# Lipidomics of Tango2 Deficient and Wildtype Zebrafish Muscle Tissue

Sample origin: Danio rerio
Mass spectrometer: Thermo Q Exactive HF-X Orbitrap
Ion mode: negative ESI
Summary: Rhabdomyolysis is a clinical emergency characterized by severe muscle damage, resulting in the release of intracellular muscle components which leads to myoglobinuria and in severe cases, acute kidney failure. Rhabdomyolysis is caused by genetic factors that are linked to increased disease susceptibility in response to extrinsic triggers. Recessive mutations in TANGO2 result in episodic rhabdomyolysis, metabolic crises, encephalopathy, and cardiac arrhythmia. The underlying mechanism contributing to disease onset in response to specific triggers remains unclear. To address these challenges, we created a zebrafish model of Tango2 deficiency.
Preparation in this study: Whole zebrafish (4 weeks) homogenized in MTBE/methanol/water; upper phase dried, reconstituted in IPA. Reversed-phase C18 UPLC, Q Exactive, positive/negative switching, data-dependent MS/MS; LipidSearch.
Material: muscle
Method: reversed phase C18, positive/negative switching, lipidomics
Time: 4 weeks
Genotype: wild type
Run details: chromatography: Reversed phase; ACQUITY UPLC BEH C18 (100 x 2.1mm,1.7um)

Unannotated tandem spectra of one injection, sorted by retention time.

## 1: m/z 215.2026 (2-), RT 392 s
122.8937	4
125.8724	100
126.8803	8
128.9954	4
157.8626	30
166.9926	7
170.8710	4
182.8590	10
194.9876	13
195.0071	3
218.9596	5

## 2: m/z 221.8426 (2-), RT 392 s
154.9915	1
161.8934	1
162.8386	13
176.8368	2
184.8763	1
186.8732	1
201.8791	1
202.8878	1
203.8320	2
203.8749	1
204.8835	1
219.1128	1
221.8425	100
239.8527	1

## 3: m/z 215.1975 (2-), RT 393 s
122.8933	4
125.8724	100
126.8803	7
157.8625	27
166.9918	6
170.8702	4
182.8597	10
194.9872	12
219.1140	5

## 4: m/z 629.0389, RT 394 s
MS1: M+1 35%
69.0867	1
162.8386	2
218.1088	8
521.0259	1
609.0311	2
629.0397	100

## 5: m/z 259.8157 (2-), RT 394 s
219.1227	4
221.8424	100
223.8394	64
259.8169	3

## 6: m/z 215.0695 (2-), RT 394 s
122.8934	5
125.8725	100
126.8800	8
128.9950	3
157.8626	31
159.0422	5
166.9920	11
170.8703	4
182.8593	14
194.9871	15
195.0072	3
197.1183	4
215.0693	3
219.1211	3

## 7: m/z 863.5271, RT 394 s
61.0139	20
213.0138	51
219.1255	100
277.3061	20
370.7288	26
454.3321	23

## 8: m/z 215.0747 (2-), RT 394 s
122.8936	4
125.8725	100
126.8805	7
128.9953	5
157.8626	29
166.9927	9
170.8706	3
182.8597	12
194.9876	19
195.0067	4
219.1044	4

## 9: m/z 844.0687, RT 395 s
219.1193	100
219.1452	77
419.4050	36
739.2206	43

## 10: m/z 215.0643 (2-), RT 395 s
60.7393	4
122.8934	4
125.8724	100
126.8807	5
128.9955	7
153.1285	4
157.8624	24
159.0424	5
166.9924	13
170.8703	3
182.8592	17
194.9875	19
195.0063	4

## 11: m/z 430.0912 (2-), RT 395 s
60.7410	3
148.9090	4
160.8416	100
215.9908	15
395.1212	3
430.0904	38

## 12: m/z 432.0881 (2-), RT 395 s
60.9252	4
160.8414	5
162.8386	100
173.0581	5
199.0377	5
200.0417	4
231.0758	7
232.0791	7
412.0132	5
432.0892	31

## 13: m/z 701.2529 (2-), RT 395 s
125.8726	3
127.8698	8
129.6303	3
160.8423	9
162.8386	100
241.8831	6
243.8804	10
283.2625	3
330.9764	3
558.4009	3
701.2515	80
830.2770	3

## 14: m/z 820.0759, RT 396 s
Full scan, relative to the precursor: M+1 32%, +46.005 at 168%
60.9245	41
82.0544	14
420.5062	15
702.1419	25
725.3312	17
820.0840	100

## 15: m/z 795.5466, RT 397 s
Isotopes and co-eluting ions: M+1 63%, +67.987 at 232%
61.8928	20
281.2496	100
312.7056	19
418.9890	18
507.7945	17
795.5435	73

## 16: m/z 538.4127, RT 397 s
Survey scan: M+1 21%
55.0179	7
60.9226	4
60.9257	6
96.0022	3
99.0078	100
301.7086	6

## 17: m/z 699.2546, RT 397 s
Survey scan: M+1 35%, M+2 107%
60.9239	10
60.9271	5
84.0011	4
125.8726	12
139.1240	4
160.8416	100
241.8850	14
301.7089	9
699.2538	35

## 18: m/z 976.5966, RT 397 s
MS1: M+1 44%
69.9871	48
155.0400	45
204.8889	52
217.7732	52
293.1771	73
327.2337	100
501.7191	52
555.5855	58
703.9418	96

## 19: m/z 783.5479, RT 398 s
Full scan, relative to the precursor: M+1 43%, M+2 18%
77.0852	3
116.9647	3
218.1724	15
218.1980	8
269.2491	100
513.2872	6
783.5475	46

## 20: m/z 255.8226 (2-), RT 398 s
219.8454	100

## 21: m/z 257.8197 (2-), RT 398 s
215.9963	3
219.8455	47
221.8425	100

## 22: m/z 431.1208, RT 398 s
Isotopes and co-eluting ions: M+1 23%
57.0083	4
143.0497	6
160.8415	38
161.8417	4
162.8384	18
171.0568	6
173.0580	34
187.0977	4
199.0374	73
228.0475	3
231.0080	6
231.0751	100
231.1008	5
248.2645	4
258.0985	3
390.9886	8
411.0029	11
431.1217	22

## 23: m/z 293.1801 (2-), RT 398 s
96.9592	48
217.5010	3
217.5284	3
252.9883	4
272.9964	4
293.1798	100

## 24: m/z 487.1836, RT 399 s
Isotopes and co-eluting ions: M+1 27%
73.0397	65
85.0396	7
173.0573	7
215.7788	11
215.8054	22
259.1069	100
301.7027	5
313.1146	3
487.1842	49

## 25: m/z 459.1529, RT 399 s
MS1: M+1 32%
162.8385	5
219.1208	6
245.0909	100
459.1537	25

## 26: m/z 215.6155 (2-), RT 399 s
125.8725	100
126.8802	7
157.8626	28
166.9924	4
170.8700	4
182.8602	4
194.9876	7
219.1153	4

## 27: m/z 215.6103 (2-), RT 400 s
125.8725	100
126.8801	6
157.8626	26
166.9924	3
170.8704	4
194.9873	7

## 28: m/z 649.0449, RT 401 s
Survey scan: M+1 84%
134.0490	1
213.0146	2
219.0286	5
338.9583	1
347.0129	2
367.0219	2
387.0236	2
435.0240	18
501.0195	2
580.0497	3
629.0416	3
649.0464	100

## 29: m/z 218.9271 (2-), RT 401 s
129.8667	13
132.9906	7
159.8935	8
160.8418	100
170.9866	10
174.9895	43
175.0373	12
178.9919	17
184.8762	9
190.9933	11
198.9816	14
198.9993	22
201.8346	25
201.8789	14
202.8860	10

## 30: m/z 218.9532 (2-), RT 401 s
60.7954	6
61.9872	6
127.8692	6
128.8697	5
129.8664	11
132.9894	6
154.9918	6
157.8853	5
159.8932	5
160.8417	100
170.9873	12
174.9894	31
175.0371	12
178.9931	19
184.8760	11
190.9916	10
198.9823	15
198.9994	18
201.8347	22
201.8794	9
202.8864	11
215.5753	42

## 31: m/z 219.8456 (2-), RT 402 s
129.8663	2
143.8983	1
159.8938	1
160.8416	13
161.8564	1
184.8762	1
201.8345	1
201.8797	1
202.8870	2
219.8454	100

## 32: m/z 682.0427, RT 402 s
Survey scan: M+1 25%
54.9053	4
60.9214	8
60.9291	5
60.9321	6
104.8563	4
129.0670	4
143.0105	16
160.8413	7
213.0140	33
229.0096	9
239.0096	7
453.0332	100
625.6555	4
650.0508	8
682.0421	47

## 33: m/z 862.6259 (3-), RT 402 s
218.7071	50
218.7322	100

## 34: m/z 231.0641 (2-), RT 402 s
99.9249	16
100.9325	6
115.9196	8
116.9274	6
127.8696	15
142.9433	5
143.9511	6
147.0605	5
159.0419	40
167.0671	28
175.9417	14
181.8971	5
182.9871	7
184.9501	20
186.9332	6
187.0735	10
187.9420	10
190.9920	15
210.9813	7
211.0005	20
218.7073	8
231.0639	100

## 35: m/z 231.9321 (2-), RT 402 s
84.9379	27
99.9249	92
100.9325	31
113.9404	11
115.9199	54
116.9278	41
127.8695	100
128.8780	12
129.9358	34
142.9440	33
143.9516	47
144.9226	16
147.9464	10
157.9304	12
159.0420	10
159.8595	27
175.9414	97
181.8974	19
186.9342	56
187.9419	63
204.8839	15
218.6824	25

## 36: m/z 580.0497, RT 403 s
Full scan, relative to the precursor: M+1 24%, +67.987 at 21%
60.0317	1
94.9575	1
142.0231	1
218.9550	4
265.8706	1
289.1348	1
367.0362	8
408.7726	1
409.0508	1
491.0446	2
513.2369	1
559.0361	2
560.0421	2
580.0502	100

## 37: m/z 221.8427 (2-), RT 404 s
154.9916	1
162.8386	16
176.8369	2
184.8763	1
202.8873	1
203.8318	3
203.8766	1
204.8843	1
219.1247	1
219.8452	1
221.8425	100
239.8524	1

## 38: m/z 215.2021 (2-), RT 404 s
122.8932	4
125.8725	100
126.8805	7
128.9950	4
157.8626	26
166.9927	7
182.8596	11
194.9872	13
219.1359	4

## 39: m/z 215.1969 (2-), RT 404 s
122.8933	4
125.8725	100
126.8805	8
128.9948	5
157.8626	28
159.0419	3
166.9922	9
182.8594	11
194.9873	14
195.0071	3
197.1176	3

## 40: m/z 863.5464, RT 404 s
60.9204	72
68.0724	36
213.0142	100
307.2714	34
439.0698	30
472.1009	29
472.1986	29
570.2324	33
702.2315	77
805.7113	34

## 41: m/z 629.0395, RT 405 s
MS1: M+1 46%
60.9245	3
60.9275	2
187.8873	2
501.0063	2
519.1003	2
538.1498	2
565.7811	2
609.0294	2
629.0397	100

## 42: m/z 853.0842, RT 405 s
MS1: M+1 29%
60.9487	19
79.0512	15
89.0227	18
219.1138	38
219.1395	56
225.8954	17
242.0051	17
279.2362	20
503.4224	19
585.9915	19
741.8083	19
853.0910	100

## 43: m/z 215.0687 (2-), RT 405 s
122.8931	4
125.8725	100
126.8802	6
157.8625	25
159.0425	4
166.9923	9
170.8699	3
182.8594	13
194.9871	13
215.0695	3
219.1320	6

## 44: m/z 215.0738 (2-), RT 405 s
122.8938	4
125.8725	100
126.8804	7
128.9954	4
153.1282	3
157.8625	25
166.9925	9
170.8704	5
182.8601	16
186.8985	4
194.9876	16
195.0066	4
197.1186	4
215.0701	3
219.1187	5

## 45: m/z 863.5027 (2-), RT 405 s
60.9184	39
60.9215	81
89.6552	32
98.8943	34
128.1207	28
175.3088	28
195.2844	29
213.0144	100
226.1979	30
275.0013	33
353.2144	30
435.0198	41
449.5164	36
653.4470	33
702.3593	72

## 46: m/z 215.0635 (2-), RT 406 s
60.7405	3
122.8936	5
125.8725	100
126.8802	8
128.9951	4
153.1281	3
157.8625	34
159.0426	4
166.9919	11
170.8704	4
182.8589	25
194.9876	18
195.0060	3
197.1183	4

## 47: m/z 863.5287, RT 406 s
60.9232	69
60.9262	41
85.9395	29
213.0158	100
258.9041	35
478.5209	36
524.3522	36
671.5890	37
702.0541	55
736.8356	36

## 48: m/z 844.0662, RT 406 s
60.5651	70
66.4485	35
83.2622	31
167.7880	31
212.3712	30
219.3235	100
224.0087	36
231.3338	39
236.6908	32
247.5655	29
248.4495	32

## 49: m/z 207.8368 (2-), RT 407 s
125.8725	51
127.8695	100
157.8627	13
159.8596	23
162.8386	41
163.8465	39
207.8374	5

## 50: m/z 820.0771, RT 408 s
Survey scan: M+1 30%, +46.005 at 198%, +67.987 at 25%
57.9735	15
68.9403	16
82.1158	17
263.0506	20
314.0741	20
360.8188	19
701.2231	23
820.0784	100

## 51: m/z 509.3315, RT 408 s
60.9310	13
67.9592	4
79.9563	89
80.9641	9
125.8726	4
163.0758	19
183.0559	5
243.0340	17
440.9912	4
509.3323	100

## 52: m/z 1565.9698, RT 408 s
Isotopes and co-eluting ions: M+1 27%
116.1593	51
227.5181	49
239.5111	50
261.8258	53
392.5202	54
431.6083	50
505.7357	53
701.6832	65
701.8122	100
725.3173	53
962.0347	58
971.6517	58
1074.6302	56

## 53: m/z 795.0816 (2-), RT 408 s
169.8853	3
178.9925	3
219.5130	12
281.2457	12
301.7053	3
795.0806	100

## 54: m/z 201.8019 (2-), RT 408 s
141.8674	7
159.8930	14
164.8356	100
166.8327	32
201.8019	86
219.8454	6

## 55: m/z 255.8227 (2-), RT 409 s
219.8455	100

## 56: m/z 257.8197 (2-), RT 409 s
219.8456	47
221.8425	100

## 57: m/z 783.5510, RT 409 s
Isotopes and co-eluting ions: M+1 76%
269.2492	100
298.1623	5
587.4976	6
783.5447	45

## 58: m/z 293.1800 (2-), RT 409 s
60.6270	2
96.9592	49
193.1595	2
217.5054	5
217.5304	2
252.9868	5
264.9894	2
272.9999	4
293.1798	100

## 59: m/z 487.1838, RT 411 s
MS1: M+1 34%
73.0397	64
85.0398	7
113.8389	3
173.0583	7
215.7832	20
215.8096	10
259.1069	100
487.1835	61

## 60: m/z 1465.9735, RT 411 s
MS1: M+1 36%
191.9586	8
193.8340	9
216.1021	100
269.7876	9
397.4423	11
582.4284	9
620.7659	10
682.9668	10
739.9298	11

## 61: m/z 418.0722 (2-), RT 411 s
60.7507	4
160.8420	6
162.8386	100
215.8958	24
418.0784	30

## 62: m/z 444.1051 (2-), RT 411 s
60.7505	4
160.8415	100
162.8388	20
215.8751	15
215.9017	10
444.1067	39

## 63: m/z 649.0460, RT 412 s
60.9203	2
60.9245	1
60.9313	1
134.0910	1
213.0147	2
327.0050	1
347.0132	3
367.0157	2
387.0230	2
435.0234	18
501.0116	1
539.1071	2
555.0563	1
569.9700	1
580.0523	3
629.0414	2
649.0458	100
